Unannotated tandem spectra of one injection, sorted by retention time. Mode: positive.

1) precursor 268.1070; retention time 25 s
75.0353 44
84.0482 44
86.1003 30
88.9542 32
93.0474 151
94.0441 98
100.9488 36
110.0299 74
110.0723 49
111.9708 37
118.9188 36
119.0345 79
119.0572 34
121.0445 262
133.0392 52
136.0650 935
136.9350 40
137.0480 999
138.0572 30
139.0537 559
140.0082 70
140.0560 50
155.0621 40
157.0635 30
160.0798 46
169.9745 26
172.9940 41
173.9892 48
175.9494 28
183.9136 32
199.9883 41
205.0338 40
210.9889 44
214.9552 35
229.0250 52
268.1065 35

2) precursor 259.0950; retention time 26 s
78.0354 40
79.0578 57
84.0473 999
85.0495 42
86.0997 97
98.9771 28
102.9749 43
112.0297 23
112.0548 56
114.9408 38
121.9942 35
130.0099 47
130.0523 288
131.0049 37
132.1047 82
139.0503 30
140.0071 42
158.0163 105
162.0121 30
162.9055 23
165.0535 38
167.9899 64
176.0262 60
178.9483 31
185.9307 43
190.9679 37
191.9986 25
196.0869 39
204.0209 39
205.9358 42
206.9440 29
216.9793 28
222.0250 31
224.0569 37
238.0383 38

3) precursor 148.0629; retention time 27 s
84.0479 999
86.0562 104
88.9634 64
102.9764 94
114.9758 77
118.0345 68
119.0503 270
128.0635 60
130.0654 36
131.0473 28
133.0392 47

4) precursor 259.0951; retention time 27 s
74.9765 31
84.0478 999
85.0539 75
86.0997 535
87.1035 28
91.0549 43
110.0977 28
112.0539 38
112.0913 35
115.9450 35
121.9929 37
122.9963 43
126.0688 61
126.9343 50
128.9909 29
130.0532 453
132.1059 53
140.0034 36
148.0621 23
148.0900 27
150.9902 42
155.9741 46
158.0173 36
159.0090 36
160.0537 27
163.9703 21
167.9963 33
170.9759 46
176.0280 44
188.9280 32
191.0461 41
204.0152 43
205.9396 29
211.9392 28
233.0811 32

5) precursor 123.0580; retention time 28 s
78.0383 142
80.0527 781
81.0505 27
86.0085 19
95.0509 48
96.0284 17
96.0485 219
97.0518 22
105.0492 20
123.0577 999

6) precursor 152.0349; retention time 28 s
82.0423 171
86.9951 98
95.0656 119
96.9965 98
105.0714 98
110.0384 999
128.0530 94
135.0344 122
136.0174 426

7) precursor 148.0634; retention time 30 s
80.0519 84
84.0480 999
84.9699 178
88.9546 188
91.0576 181
102.9718 77
105.0503 84
105.9580 80
119.0495 90
123.9691 52
124.9692 84
129.1040 143
130.1118 101
137.0376 84
139.9970 77
142.9818 59

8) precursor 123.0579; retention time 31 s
80.0538 528
94.0502 116
95.0526 68
96.0470 356
97.0061 121
123.0572 999

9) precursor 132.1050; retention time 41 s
84.9628 81
86.0992 999
90.9470 78
99.0061 168
108.9178 106
108.9590 65
120.9832 90

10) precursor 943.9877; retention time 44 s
159.0247 765
290.8930 723
400.9192 999
417.2549 510
471.3813 871
542.9795 744
568.3807 956
572.7792 489
576.8553 531
622.4344 850
632.7601 552
677.9793 340
694.7315 616
709.5905 552
789.9744 404
804.6718 510
816.9084 616
835.7548 680
865.3127 404
921.9894 680
922.0389 255
941.5228 255

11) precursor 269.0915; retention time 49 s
86.0662 64
110.0377 437
110.9924 77
131.9785 57
136.0632 48
137.0493 999
139.0487 48
151.1497 55
152.0604 137
153.0532 71
154.9389 50
178.9804 68
190.9654 50
221.9062 59
228.9226 73
241.8956 68

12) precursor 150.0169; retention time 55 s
79.0563 156
80.0599 113
84.9623 999
90.9069 224
91.0546 170
95.0536 139
97.0073 74
99.0064 258
102.0466 105
102.9710 105
103.0580 365
105.0311 68
105.0424 91
107.0518 68
107.9518 71
119.0374 102
120.9813 156
125.9669 127
127.0670 139
134.9585 51
150.0177 130

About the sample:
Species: Mus musculus
Mass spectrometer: maXis
Sample: material: ear tissue
Project: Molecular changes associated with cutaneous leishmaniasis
